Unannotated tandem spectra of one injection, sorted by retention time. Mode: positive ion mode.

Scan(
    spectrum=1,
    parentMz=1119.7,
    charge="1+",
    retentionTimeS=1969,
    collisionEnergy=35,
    msms={611.7: 43, 649.5: 10, 672.8: 15, 782.0: 68, 790.6: 9, 794.3: 14, 810.5: 94, 841.4: 40, 852.7: 31, 859.2: 53, 914.6: 38, 957.8: 100, 1009.7: 43, 1063.6: 34, 1091.6: 51}
)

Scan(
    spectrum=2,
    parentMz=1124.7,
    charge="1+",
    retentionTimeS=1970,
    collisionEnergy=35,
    msms={863.5: 3, 864.5: 2, 881.5: 1, 898.6: 2, 899.6: 2, 948.6: 1, 994.6: 9, 995.7: 6, 1037.6: 3, 1038.6: 4, 1061.8: 2, 1062.7: 1, 1065.7: 100, 1066.6: 88, 1095.7: 4, 1096.8: 3, 1105.7: 22, 1106.7: 24}
)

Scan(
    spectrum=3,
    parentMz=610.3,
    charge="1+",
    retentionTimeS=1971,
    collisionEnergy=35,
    msms={174.1: 2, 195.1: 14, 224.3: 2, 236.2: 8, 348.2: 2, 365.2: 11, 366.2: 4, 368.2: 12, 369.3: 2, 380.4: 2, 397.2: 100, 398.3: 22, 413.3: 2, 434.2: 2, 436.1: 15, 437.2: 3, 448.2: 95, 449.3: 21, 577.3: 23, 578.3: 8, 591.3: 2, 592.2: 3}
)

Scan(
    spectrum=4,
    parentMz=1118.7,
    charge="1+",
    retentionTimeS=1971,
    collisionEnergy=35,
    msms={497.3: 5, 540.1: 6, 632.4: 2, 673.6: 5, 682.9: 13, 703.3: 8, 792.0: 4, 794.2: 64, 818.7: 6, 836.3: 5, 902.6: 10, 938.4: 5, 940.5: 4, 955.5: 2, 956.3: 100, 980.5: 19, 1080.5: 23, 1100.2: 23}
)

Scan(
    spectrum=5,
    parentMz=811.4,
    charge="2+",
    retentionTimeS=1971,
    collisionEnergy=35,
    msms={456.3: 2, 666.1: 11, 680.1: 44, 681.0: 9, 722.6: 14, 723.6: 4, 727.7: 4, 736.6: 100, 737.4: 18, 738.0: 2, 788.0: 11, 788.8: 11, 793.7: 8, 801.8: 4, 994.4: 3, 1065.5: 7, 1066.6: 4, 1164.5: 13, 1165.6: 15, 1166.6: 4, 1221.5: 6, 1222.7: 7}
)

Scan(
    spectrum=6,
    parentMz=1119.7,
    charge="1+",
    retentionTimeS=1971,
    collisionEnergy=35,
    msms={487.2: 8, 500.4: 2, 514.2: 15, 724.0: 20, 730.3: 8, 736.5: 6, 751.6: 6, 776.4: 7, 780.4: 11, 784.8: 17, 795.3: 37, 819.3: 9, 877.4: 2, 903.2: 3, 955.6: 10, 957.3: 100, 1008.6: 5, 1083.3: 11, 1091.8: 3, 1102.1: 12}
)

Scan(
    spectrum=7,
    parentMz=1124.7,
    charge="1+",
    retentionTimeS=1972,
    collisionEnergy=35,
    msms={863.5: 2, 864.5: 2, 898.5: 2, 899.6: 1, 948.7: 1, 994.5: 7, 995.6: 7, 1037.6: 3, 1038.7: 4, 1061.9: 1, 1062.8: 1, 1065.7: 95, 1066.6: 100, 1067.6: 1, 1095.7: 3, 1096.7: 4, 1105.7: 21, 1106.6: 25}
)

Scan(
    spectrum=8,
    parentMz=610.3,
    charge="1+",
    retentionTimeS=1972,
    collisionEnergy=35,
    msms={174.2: 3, 192.2: 2, 195.1: 16, 224.3: 2, 236.2: 8, 336.3: 2, 365.2: 13, 366.2: 4, 368.2: 11, 369.3: 2, 397.2: 99, 398.2: 25, 413.4: 2, 434.2: 3, 436.1: 16, 437.2: 3, 448.2: 100, 449.2: 22, 577.3: 26, 578.4: 10, 591.3: 3, 592.2: 4}
)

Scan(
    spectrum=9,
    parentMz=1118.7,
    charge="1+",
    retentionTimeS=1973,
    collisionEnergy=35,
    msms={532.2: 4, 643.5: 3, 647.5: 6, 653.0: 5, 654.6: 4, 671.6: 11, 702.1: 9, 704.2: 9, 705.3: 10, 793.3: 34, 794.3: 72, 795.6: 4, 872.1: 4, 902.6: 4, 920.3: 6, 937.7: 8, 938.3: 4, 954.5: 22, 955.6: 28, 956.4: 100, 1046.3: 3, 1091.6: 11}
)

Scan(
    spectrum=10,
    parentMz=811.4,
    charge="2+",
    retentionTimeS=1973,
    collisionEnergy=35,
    msms={666.1: 11, 667.0: 4, 680.1: 52, 681.0: 11, 722.7: 11, 727.7: 3, 736.6: 100, 737.5: 15, 788.1: 21, 788.9: 4, 793.2: 8, 794.3: 4, 801.8: 5, 994.4: 3, 995.4: 3, 1065.5: 6, 1066.6: 5, 1164.5: 14, 1165.6: 13, 1166.6: 3, 1221.5: 5, 1222.5: 4}
)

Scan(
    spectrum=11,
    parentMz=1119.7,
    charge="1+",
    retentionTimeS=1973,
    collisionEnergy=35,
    msms={519.6: 3, 704.5: 5, 705.7: 5, 777.6: 8, 793.3: 88, 794.3: 19, 795.7: 23, 817.6: 7, 871.4: 15, 885.7: 7, 921.3: 9, 948.5: 13, 955.0: 24, 955.6: 27, 956.3: 9, 957.4: 100, 1055.7: 21, 1077.9: 30, 1081.9: 13, 1102.2: 15}
)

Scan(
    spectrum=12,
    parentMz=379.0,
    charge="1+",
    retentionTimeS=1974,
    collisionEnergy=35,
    msms={310.1: 39, 311.0: 100}
)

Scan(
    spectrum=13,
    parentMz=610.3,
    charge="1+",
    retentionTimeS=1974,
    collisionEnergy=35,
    msms={174.1: 3, 195.1: 13, 196.2: 3, 224.2: 3, 236.2: 7, 365.2: 8, 366.2: 5, 368.2: 9, 369.3: 3, 380.2: 2, 397.3: 96, 398.3: 28, 413.2: 2, 434.2: 3, 436.1: 15, 437.2: 4, 448.2: 100, 449.3: 25, 577.3: 21, 578.3: 9, 591.2: 2, 592.2: 3}
)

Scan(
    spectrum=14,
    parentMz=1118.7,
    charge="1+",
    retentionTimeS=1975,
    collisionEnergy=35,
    msms={515.2: 7, 679.9: 9, 704.3: 4, 776.2: 7, 792.3: 24, 793.5: 54, 794.4: 90, 818.6: 7, 829.4: 6, 832.7: 6, 834.2: 4, 858.5: 5, 876.2: 6, 920.5: 18, 939.7: 5, 954.3: 4, 955.2: 57, 956.4: 100, 987.5: 5, 1055.2: 11, 1082.4: 17, 1100.3: 11}
)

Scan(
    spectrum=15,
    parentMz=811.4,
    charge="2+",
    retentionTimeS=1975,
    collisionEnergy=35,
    msms={666.1: 11, 679.8: 24, 680.4: 21, 681.1: 7, 722.7: 14, 723.5: 3, 727.7: 4, 736.6: 100, 737.4: 17, 787.9: 10, 788.5: 12, 793.1: 6, 794.0: 5, 801.7: 4, 994.5: 3, 1065.5: 6, 1066.5: 4, 1164.5: 17, 1165.6: 10, 1166.7: 3, 1221.6: 7, 1222.6: 4}
)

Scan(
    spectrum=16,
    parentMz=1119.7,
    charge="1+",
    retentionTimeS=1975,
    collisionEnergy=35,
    msms={347.6: 7, 477.1: 8, 487.4: 10, 542.3: 9, 671.7: 6, 706.5: 4, 776.7: 7, 778.5: 15, 793.7: 18, 794.5: 42, 795.3: 81, 817.5: 9, 837.4: 5, 863.1: 9, 903.4: 11, 956.3: 39, 957.3: 100, 1065.5: 10, 1082.9: 8, 1091.7: 17, 1101.3: 21, 1102.3: 12}
)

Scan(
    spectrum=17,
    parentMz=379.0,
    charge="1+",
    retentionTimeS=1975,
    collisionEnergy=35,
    msms={310.1: 44, 311.0: 100}
)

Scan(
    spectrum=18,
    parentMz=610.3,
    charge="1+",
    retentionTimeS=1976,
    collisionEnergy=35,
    msms={174.3: 2, 192.2: 2, 195.1: 13, 224.1: 3, 236.2: 7, 348.3: 2, 365.3: 12, 366.3: 4, 368.2: 12, 369.2: 2, 397.3: 99, 398.2: 21, 413.3: 2, 434.2: 3, 436.2: 13, 437.2: 3, 448.3: 100, 449.3: 22, 577.3: 22, 578.3: 9, 591.3: 2, 592.2: 3}
)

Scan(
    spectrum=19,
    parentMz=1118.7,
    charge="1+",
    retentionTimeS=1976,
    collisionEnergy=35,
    msms={459.3: 3, 487.9: 4, 594.2: 4, 673.7: 6, 705.4: 11, 775.5: 4, 793.2: 17, 794.3: 73, 860.9: 8, 861.7: 16, 901.9: 7, 920.6: 17, 939.3: 4, 954.5: 15, 955.1: 9, 956.3: 100, 1004.3: 5, 1064.7: 14, 1082.6: 14, 1091.7: 7, 1100.1: 5, 1101.0: 12}
)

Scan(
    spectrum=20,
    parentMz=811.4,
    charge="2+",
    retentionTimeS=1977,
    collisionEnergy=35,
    msms={666.1: 13, 679.8: 18, 680.5: 35, 722.7: 9, 723.6: 3, 727.7: 4, 728.4: 3, 736.7: 100, 737.5: 16, 787.9: 6, 788.5: 16, 793.2: 7, 794.1: 4, 801.9: 6, 994.5: 4, 1065.5: 5, 1066.5: 4, 1164.5: 14, 1165.6: 10, 1166.7: 4, 1221.6: 5, 1222.7: 3}
)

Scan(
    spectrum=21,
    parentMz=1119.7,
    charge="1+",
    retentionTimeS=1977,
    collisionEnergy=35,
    msms={411.7: 5, 485.3: 2, 505.5: 4, 636.4: 8, 673.2: 3, 678.6: 4, 691.2: 7, 706.8: 7, 712.9: 4, 776.0: 4, 778.5: 2, 792.5: 6, 795.2: 41, 836.7: 12, 892.7: 4, 939.1: 7, 956.5: 16, 957.4: 100, 958.5: 2, 962.6: 6, 1000.7: 6, 1031.5: 6}
)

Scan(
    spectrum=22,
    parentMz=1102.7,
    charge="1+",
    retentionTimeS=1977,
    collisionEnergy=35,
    msms={339.2: 9, 485.3: 23, 486.3: 24, 504.2: 7, 599.3: 5, 607.3: 13, 608.4: 9, 647.3: 41, 648.3: 31, 665.3: 100, 666.3: 95, 745.3: 4, 891.8: 9, 892.5: 11, 893.4: 6, 971.4: 10, 989.4: 6, 1043.4: 9, 1044.5: 19, 1074.6: 5, 1083.9: 21, 1084.6: 49}
)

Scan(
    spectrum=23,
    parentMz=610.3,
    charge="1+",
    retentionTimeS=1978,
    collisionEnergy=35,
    msms={174.2: 3, 192.2: 2, 195.0: 16, 196.1: 2, 224.2: 3, 236.2: 8, 365.3: 11, 366.2: 5, 368.3: 11, 369.4: 2, 380.2: 2, 397.3: 100, 398.3: 36, 434.2: 3, 436.1: 17, 437.1: 4, 448.2: 99, 449.3: 34, 577.3: 23, 578.3: 12, 591.2: 2, 592.3: 4}
)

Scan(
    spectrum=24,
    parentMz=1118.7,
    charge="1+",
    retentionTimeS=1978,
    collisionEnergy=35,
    msms={605.0: 6, 665.5: 7, 671.4: 11, 676.9: 7, 705.4: 11, 715.5: 13, 775.7: 9, 779.5: 7, 792.0: 22, 792.7: 6, 794.2: 73, 794.8: 7, 818.4: 14, 854.5: 5, 871.1: 4, 920.8: 13, 955.3: 35, 956.4: 100, 1046.7: 19, 1056.3: 9, 1082.3: 18, 1087.2: 14}
)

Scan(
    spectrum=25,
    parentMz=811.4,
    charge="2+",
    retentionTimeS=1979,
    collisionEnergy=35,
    msms={666.1: 18, 667.1: 5, 680.1: 73, 681.0: 12, 722.7: 19, 723.5: 6, 727.6: 4, 728.3: 5, 736.3: 68, 737.1: 100, 787.8: 16, 788.5: 20, 793.2: 8, 794.1: 10, 801.7: 8, 994.5: 4, 1065.5: 11, 1066.5: 8, 1164.6: 23, 1165.6: 18, 1221.7: 7, 1222.6: 9}
)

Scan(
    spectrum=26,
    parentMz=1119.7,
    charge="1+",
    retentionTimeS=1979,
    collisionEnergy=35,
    msms={370.0: 26, 602.2: 20, 689.3: 24, 705.7: 9, 706.5: 43, 757.9: 9, 775.3: 22, 777.4: 13, 795.3: 32, 819.6: 10, 828.4: 14, 834.5: 16, 858.4: 18, 877.9: 17, 936.2: 14, 955.6: 47, 957.2: 100, 962.4: 29, 1009.4: 10, 1021.5: 15, 1055.6: 30, 1083.7: 38}
)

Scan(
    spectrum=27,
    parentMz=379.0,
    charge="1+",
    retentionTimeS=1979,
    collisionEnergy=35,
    msms={310.0: 31, 311.0: 100}
)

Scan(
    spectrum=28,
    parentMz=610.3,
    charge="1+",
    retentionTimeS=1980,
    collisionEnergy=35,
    msms={174.1: 2, 195.2: 16, 224.1: 2, 236.1: 7, 336.2: 2, 348.2: 2, 365.2: 14, 366.2: 4, 368.2: 11, 369.2: 2, 397.3: 100, 398.3: 24, 413.3: 2, 434.2: 2, 436.2: 13, 437.2: 3, 448.2: 94, 449.3: 25, 577.2: 23, 578.3: 9, 591.3: 2, 592.3: 3}
)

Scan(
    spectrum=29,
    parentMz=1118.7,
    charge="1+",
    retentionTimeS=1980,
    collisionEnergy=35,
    msms={406.1: 18, 568.4: 9, 624.4: 10, 672.5: 3, 704.2: 13, 758.9: 14, 776.1: 4, 792.3: 20, 793.3: 15, 794.3: 44, 795.1: 17, 856.2: 8, 883.6: 5, 902.4: 8, 920.7: 5, 954.4: 3, 955.0: 6, 956.1: 100, 956.8: 11, 986.5: 13, 1072.1: 11, 1091.5: 5}
)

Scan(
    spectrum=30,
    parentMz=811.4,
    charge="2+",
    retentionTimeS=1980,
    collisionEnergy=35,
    msms={308.2: 3, 666.1: 12, 671.3: 2, 680.1: 50, 681.1: 8, 722.7: 12, 727.7: 6, 736.6: 100, 737.5: 20, 788.2: 19, 789.0: 3, 793.2: 4, 794.0: 5, 801.7: 5, 994.5: 3, 1065.5: 7, 1066.5: 5, 1164.6: 15, 1165.6: 11, 1166.6: 4, 1221.7: 6, 1222.6: 5}
)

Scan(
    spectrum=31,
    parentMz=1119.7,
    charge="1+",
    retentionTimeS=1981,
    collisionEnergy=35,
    msms={557.5: 15, 595.1: 26, 672.8: 8, 706.5: 27, 712.4: 42, 713.2: 16, 775.6: 14, 793.2: 79, 794.3: 22, 795.3: 100, 810.6: 27, 828.3: 19, 830.1: 72, 903.3: 20, 956.3: 21, 957.3: 87, 999.7: 19, 1083.5: 14, 1087.1: 32, 1091.5: 53}
)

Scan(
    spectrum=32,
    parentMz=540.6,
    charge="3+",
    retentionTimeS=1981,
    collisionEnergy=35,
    msms={275.2: 23, 295.1: 69, 310.0: 39, 314.2: 24, 327.0: 30, 341.5: 50, 343.4: 28, 344.4: 29, 353.3: 35, 375.3: 54, 408.2: 36, 442.2: 100, 447.4: 23, 495.2: 32, 496.8: 82, 505.1: 16, 509.6: 75, 511.4: 25, 522.4: 27, 523.3: 37, 680.2: 85, 736.5: 30}
)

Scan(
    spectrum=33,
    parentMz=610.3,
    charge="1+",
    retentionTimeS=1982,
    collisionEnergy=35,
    msms={174.2: 3, 195.1: 16, 196.2: 2, 224.2: 2, 236.2: 6, 365.3: 12, 366.2: 5, 368.2: 12, 369.2: 3, 380.3: 2, 397.3: 96, 398.3: 27, 413.3: 2, 434.2: 3, 436.1: 14, 437.3: 4, 448.2: 100, 449.2: 25, 577.3: 24, 578.4: 11, 591.2: 3, 592.2: 3}
)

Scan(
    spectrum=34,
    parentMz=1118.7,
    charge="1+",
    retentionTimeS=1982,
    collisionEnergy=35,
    msms={624.6: 24, 682.4: 11, 715.2: 6, 768.1: 35, 793.2: 12, 794.4: 36, 818.0: 18, 862.2: 22, 920.5: 4, 956.4: 100, 1046.2: 32, 1088.6: 19, 1100.6: 10}
)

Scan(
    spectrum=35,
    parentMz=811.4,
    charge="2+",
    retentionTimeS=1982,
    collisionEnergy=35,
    msms={308.2: 3, 666.1: 10, 667.0: 3, 680.1: 47, 681.0: 9, 722.7: 12, 727.8: 4, 736.6: 100, 737.5: 22, 788.2: 19, 789.1: 4, 793.1: 7, 793.9: 3, 802.1: 4, 994.5: 3, 1065.6: 6, 1066.6: 4, 1164.6: 15, 1165.6: 10, 1166.7: 3, 1221.6: 6, 1222.6: 4}
)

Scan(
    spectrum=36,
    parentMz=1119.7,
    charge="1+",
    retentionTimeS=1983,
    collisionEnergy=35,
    msms={317.4: 23, 499.3: 29, 598.0: 15, 671.2: 16, 795.4: 47, 799.7: 57, 810.9: 43, 835.2: 22, 836.9: 61, 841.6: 100, 878.4: 35, 887.4: 27, 956.4: 46, 957.5: 99, 962.7: 38, 981.8: 29, 1031.7: 45, 1075.9: 35, 1083.3: 19, 1101.9: 17}
)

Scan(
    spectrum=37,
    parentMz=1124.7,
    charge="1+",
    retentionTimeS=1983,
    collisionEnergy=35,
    msms={863.4: 2, 864.5: 2, 898.6: 2, 899.6: 1, 948.6: 1, 949.6: 1, 994.6: 9, 995.7: 6, 1037.6: 3, 1038.7: 4, 1061.8: 1, 1062.7: 1, 1065.7: 100, 1066.6: 86, 1095.6: 3, 1096.6: 3, 1105.7: 25, 1106.6: 22}
)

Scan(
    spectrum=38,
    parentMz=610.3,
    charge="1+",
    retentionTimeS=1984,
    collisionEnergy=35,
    msms={174.3: 2, 195.1: 15, 224.2: 3, 236.2: 7, 348.0: 2, 365.2: 12, 366.3: 6, 368.2: 12, 369.3: 4, 380.1: 2, 397.2: 98, 398.3: 31, 404.2: 2, 434.2: 3, 436.1: 15, 437.2: 4, 448.2: 100, 449.2: 28, 577.3: 21, 578.3: 10, 591.3: 3, 592.3: 4}
)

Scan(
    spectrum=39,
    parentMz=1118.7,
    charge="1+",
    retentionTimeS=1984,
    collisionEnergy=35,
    msms={371.2: 5, 440.1: 11, 674.0: 20, 682.1: 4, 758.6: 17, 793.1: 15, 794.2: 52, 817.3: 8, 818.2: 10, 827.5: 6, 877.7: 11, 938.5: 12, 956.3: 100, 1002.6: 28, 1008.6: 7, 1043.2: 13, 1064.3: 20, 1082.7: 11, 1099.7: 14}
)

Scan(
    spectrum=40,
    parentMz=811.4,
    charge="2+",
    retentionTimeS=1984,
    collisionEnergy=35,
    msms={666.1: 14, 666.9: 3, 680.1: 55, 681.1: 13, 722.7: 11, 723.4: 3, 727.8: 5, 736.6: 100, 737.5: 25, 787.9: 9, 788.6: 14, 793.2: 8, 794.1: 5, 801.8: 4, 994.5: 4, 1065.5: 6, 1066.5: 6, 1164.6: 17, 1165.6: 13, 1166.5: 4, 1221.5: 8, 1222.6: 4}
)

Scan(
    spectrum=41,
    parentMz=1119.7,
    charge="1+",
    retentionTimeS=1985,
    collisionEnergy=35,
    msms={509.3: 18, 518.9: 28, 557.2: 13, 731.7: 21, 762.8: 40, 777.6: 29, 794.4: 12, 795.3: 58, 837.0: 100, 841.3: 8, 963.9: 18, 1002.2: 11, 1073.8: 17}
)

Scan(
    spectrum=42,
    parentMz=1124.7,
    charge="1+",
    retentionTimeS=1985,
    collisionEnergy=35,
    msms={863.5: 2, 864.5: 2, 898.6: 1, 899.6: 1, 949.6: 1, 994.6: 6, 995.6: 7, 1037.7: 2, 1038.7: 4, 1061.7: 1, 1062.7: 2, 1065.7: 67, 1066.6: 100, 1067.4: 1, 1095.6: 2, 1096.6: 4, 1105.7: 13, 1106.6: 23}
)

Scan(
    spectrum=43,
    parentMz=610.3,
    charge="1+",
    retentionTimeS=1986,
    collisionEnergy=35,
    msms={174.1: 3, 192.1: 2, 195.1: 14, 224.3: 3, 236.3: 7, 336.3: 2, 348.3: 3, 365.3: 10, 366.2: 5, 368.2: 12, 369.3: 3, 397.2: 99, 398.3: 28, 434.2: 3, 436.1: 16, 437.1: 3, 448.2: 100, 449.2: 26, 577.3: 24, 578.3: 9, 591.2: 2, 592.2: 4}
)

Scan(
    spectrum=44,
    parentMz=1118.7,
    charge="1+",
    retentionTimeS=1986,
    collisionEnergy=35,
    msms={591.8: 29, 607.1: 28, 610.4: 40, 686.5: 28, 706.9: 32, 794.2: 100, 835.6: 44, 840.2: 42, 909.3: 66, 937.8: 47, 938.9: 26, 956.3: 17, 1054.4: 10, 1070.9: 95, 1091.9: 25, 1100.7: 10}
)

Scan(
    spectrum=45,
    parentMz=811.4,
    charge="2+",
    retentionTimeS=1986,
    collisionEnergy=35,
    msms={665.8: 8, 666.5: 13, 680.1: 68, 681.1: 15, 722.7: 18, 723.6: 5, 727.9: 7, 736.3: 76, 737.0: 100, 788.2: 29, 788.9: 5, 793.1: 7, 794.0: 5, 801.7: 9, 994.5: 5, 1065.4: 8, 1066.5: 6, 1164.6: 25, 1165.6: 16, 1166.6: 5, 1221.6: 9, 1222.6: 8}
)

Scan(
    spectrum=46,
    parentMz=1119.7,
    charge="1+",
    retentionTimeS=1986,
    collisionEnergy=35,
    msms={681.0: 21, 715.7: 10, 795.6: 91, 811.1: 100, 865.3: 52, 876.6: 97, 931.6: 48, 957.2: 23, 964.4: 27}
)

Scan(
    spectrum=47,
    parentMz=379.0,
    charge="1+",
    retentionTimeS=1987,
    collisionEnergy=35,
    msms={310.0: 32, 311.0: 100}
)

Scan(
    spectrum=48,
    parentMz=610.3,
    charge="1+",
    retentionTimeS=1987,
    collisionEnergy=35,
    msms={174.1: 2, 195.1: 15, 224.1: 3, 236.3: 7, 348.2: 2, 365.2: 11, 366.3: 4, 368.2: 12, 369.3: 2, 380.2: 2, 397.2: 100, 398.2: 25, 413.2: 2, 434.2: 3, 436.2: 13, 437.2: 3, 448.2: 99, 449.2: 24, 577.3: 24, 578.3: 9, 591.2: 3, 592.3: 3}
)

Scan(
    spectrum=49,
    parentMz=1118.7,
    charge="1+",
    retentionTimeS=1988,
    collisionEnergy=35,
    msms={668.7: 20, 705.1: 14, 799.6: 85, 835.1: 93, 876.6: 62, 902.3: 51, 949.6: 30, 955.3: 100, 956.1: 82}
)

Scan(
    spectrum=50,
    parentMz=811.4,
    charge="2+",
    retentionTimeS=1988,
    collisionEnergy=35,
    msms={308.2: 3, 666.1: 13, 680.0: 46, 681.0: 10, 722.7: 11, 727.7: 5, 728.6: 3, 736.6: 100, 737.5: 18, 788.1: 18, 789.0: 5, 792.9: 4, 793.8: 7, 801.8: 5, 994.4: 4, 995.4: 3, 1065.5: 6, 1066.5: 4, 1164.5: 13, 1165.6: 10, 1221.5: 6, 1222.6: 4}
)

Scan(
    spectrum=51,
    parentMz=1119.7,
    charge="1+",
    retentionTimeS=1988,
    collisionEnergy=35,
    msms={664.4: 9, 668.5: 18, 679.3: 9, 735.3: 9, 736.7: 25, 750.3: 26, 795.3: 100, 821.9: 36, 828.9: 12, 871.4: 6, 875.7: 27, 877.5: 27, 880.4: 15, 891.7: 16, 962.6: 19, 1011.1: 45, 1020.9: 12, 1075.7: 27, 1087.7: 35, 1089.7: 22, 1101.9: 16}
)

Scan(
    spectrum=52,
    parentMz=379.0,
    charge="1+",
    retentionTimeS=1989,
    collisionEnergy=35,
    msms={309.9: 30, 311.0: 100}
)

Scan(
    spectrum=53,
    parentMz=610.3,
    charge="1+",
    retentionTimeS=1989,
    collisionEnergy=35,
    msms={174.2: 3, 192.1: 2, 195.1: 16, 224.2: 2, 236.2: 7, 348.2: 2, 365.2: 12, 366.2: 4, 368.2: 11, 369.3: 3, 397.3: 100, 398.3: 23, 413.3: 2, 434.2: 3, 436.1: 13, 437.3: 3, 448.2: 99, 449.2: 21, 577.2: 21, 578.3: 9, 591.3: 3, 592.2: 3}
)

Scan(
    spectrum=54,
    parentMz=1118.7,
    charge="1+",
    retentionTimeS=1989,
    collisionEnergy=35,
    msms={483.3: 10, 555.4: 24, 637.5: 27, 793.9: 74, 818.5: 36, 841.3: 71, 920.5: 14, 956.2: 100, 1038.4: 26, 1100.9: 54, 1102.7: 18}
)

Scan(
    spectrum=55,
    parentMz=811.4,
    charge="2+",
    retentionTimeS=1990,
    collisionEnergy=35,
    msms={308.1: 4, 665.8: 11, 666.5: 12, 680.1: 73, 680.9: 13, 722.7: 21, 728.3: 4, 736.3: 59, 737.0: 100, 788.2: 26, 789.0: 7, 792.8: 4, 793.6: 12, 802.2: 8, 994.4: 7, 1065.5: 9, 1066.5: 5, 1164.5: 19, 1165.5: 19, 1166.5: 6, 1221.6: 6, 1222.6: 6}
)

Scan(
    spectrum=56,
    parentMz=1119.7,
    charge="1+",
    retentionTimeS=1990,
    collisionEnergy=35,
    msms={519.3: 65, 672.7: 30, 767.1: 22, 826.2: 100, 878.5: 43, 882.4: 34, 938.4: 41, 955.2: 75, 957.0: 85}
)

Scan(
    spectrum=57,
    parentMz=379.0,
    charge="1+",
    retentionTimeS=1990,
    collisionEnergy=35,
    msms={310.0: 29, 310.9: 100}
)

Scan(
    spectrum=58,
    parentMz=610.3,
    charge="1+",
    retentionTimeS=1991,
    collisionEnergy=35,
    msms={174.2: 3, 195.1: 16, 196.2: 2, 224.2: 2, 236.2: 8, 336.2: 2, 348.2: 2, 365.3: 11, 366.3: 5, 368.2: 11, 369.3: 2, 380.4: 3, 397.2: 100, 398.4: 23, 434.3: 3, 436.1: 13, 437.2: 3, 448.2: 96, 449.2: 22, 577.3: 22, 578.2: 9, 592.2: 2}
)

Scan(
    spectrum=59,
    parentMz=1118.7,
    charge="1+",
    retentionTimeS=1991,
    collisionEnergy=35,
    msms={599.5: 48, 625.4: 20, 666.3: 44, 779.4: 30, 792.8: 10, 794.4: 45, 826.9: 34, 909.3: 33, 956.3: 15, 961.6: 72, 971.5: 100, 1100.4: 25}
)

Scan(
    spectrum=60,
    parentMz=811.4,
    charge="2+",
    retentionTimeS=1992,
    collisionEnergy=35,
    msms={665.8: 4, 666.5: 9, 680.1: 41, 681.0: 8, 722.7: 12, 723.5: 2, 727.6: 3, 728.6: 2, 736.6: 100, 737.5: 14, 788.1: 16, 789.0: 4, 793.6: 10, 801.9: 6, 994.4: 3, 1065.5: 6, 1066.5: 4, 1164.6: 14, 1165.6: 11, 1166.7: 3, 1221.6: 6, 1222.7: 5}
)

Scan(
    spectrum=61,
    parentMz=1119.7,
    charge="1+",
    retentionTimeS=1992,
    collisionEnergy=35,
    msms={419.2: 10, 515.2: 20, 597.7: 100, 795.2: 46, 860.4: 33, 912.9: 62, 934.9: 50, 939.2: 40, 990.3: 47, 1013.6: 16, 1073.5: 26, 1093.1: 19, 1102.7: 27}
)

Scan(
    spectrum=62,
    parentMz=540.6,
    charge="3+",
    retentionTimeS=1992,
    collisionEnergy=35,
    msms={298.2: 2, 379.2: 2, 383.2: 3, 405.3: 4, 456.2: 3, 461.4: 3, 482.3: 3, 491.6: 8, 497.9: 5, 499.8: 2, 509.7: 3, 523.6: 3, 525.9: 6, 533.3: 4, 611.9: 7, 680.4: 11, 697.2: 6, 728.5: 5, 736.8: 100, 801.9: 3, 870.5: 2, 1137.9: 2}
)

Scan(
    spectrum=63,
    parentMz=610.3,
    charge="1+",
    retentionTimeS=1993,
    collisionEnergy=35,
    msms={174.2: 2, 195.1: 15, 224.2: 2, 236.1: 7, 336.3: 2, 365.3: 13, 366.2: 5, 368.2: 12, 380.2: 2, 397.3: 99, 398.4: 30, 413.4: 2, 434.2: 3, 435.5: 2, 436.2: 13, 437.3: 3, 448.2: 100, 449.3: 26, 577.2: 26, 578.3: 10, 591.3: 2, 592.4: 5}
)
